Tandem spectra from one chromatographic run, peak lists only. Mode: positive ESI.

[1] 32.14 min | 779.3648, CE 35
372.1395 116, 390.1266 999, 658.4205 46, 665.2641 55, 685.2441 44, 735.1600 90, 745.4812 47

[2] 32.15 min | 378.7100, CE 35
226.1054 126, 263.1380 588, 264.1797 46, 305.3285 153, 321.3394 610, 339.3754 45, 355.8747 143, 357.3479 42, 360.9388 84, 370.0729 999, 370.7449 89

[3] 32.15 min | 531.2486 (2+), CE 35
199.1090 71, 227.1035 53, 417.3320 40, 473.6467 61, 474.7000 53, 482.5092 999, 522.4837 146, 668.3887 47, 737.5180 125, 817.5107 45, 835.3917 577, 836.4609 156, 948.4634 50

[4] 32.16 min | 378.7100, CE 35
226.1531 187, 244.2066 53, 251.1546 65, 263.1378 851, 264.2223 118, 305.3773 186, 321.3589 999, 355.9361 229, 357.3471 52, 360.7285 63, 361.3560 102, 369.7539 603, 370.3572 726

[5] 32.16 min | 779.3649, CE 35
372.2098 172, 390.1608 999

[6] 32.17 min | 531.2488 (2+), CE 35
199.0558 51, 227.0382 74, 473.6711 52, 474.8016 45, 482.4922 999, 522.5364 141, 737.4083 138, 818.4091 47, 835.3759 698, 836.4150 187, 948.3968 43

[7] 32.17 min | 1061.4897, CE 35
945.5591 40, 963.5779 999, 1043.4463 54

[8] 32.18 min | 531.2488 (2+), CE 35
199.1663 45, 227.0304 84, 473.6396 61, 474.7170 56, 482.5381 999, 483.4400 54, 522.3652 125, 522.9909 62, 668.4361 51, 737.4144 139, 817.4018 56, 835.4212 665, 836.4117 258, 948.4391 51

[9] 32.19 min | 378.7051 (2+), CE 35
226.1465 127, 251.2695 44, 263.1272 583, 264.2109 61, 305.2648 134, 312.6917 139, 321.3618 602, 355.9555 131, 361.0728 106, 370.0241 800, 370.8096 82, 476.3373 117, 477.4006 53, 494.3769 999, 495.4673 162, 513.2857 277, 591.3458 48, 609.5421 71

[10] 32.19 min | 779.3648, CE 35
372.1456 177, 390.1368 999

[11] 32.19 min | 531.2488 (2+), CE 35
199.1245 57, 227.0186 61, 473.5927 64, 474.6642 51, 482.5175 999, 522.5660 138, 668.3879 43, 737.4172 124, 817.4411 64, 835.3752 684, 836.3542 173, 948.3989 49

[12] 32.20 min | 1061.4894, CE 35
945.5780 43, 963.5424 999, 1043.4771 48

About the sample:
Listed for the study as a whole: food metagenome, blank sample
Instrument: LTQ-FT (Thermo Fisher Scientific)
Sample: food: Cheeses (processed); organism: food metagenome
Title: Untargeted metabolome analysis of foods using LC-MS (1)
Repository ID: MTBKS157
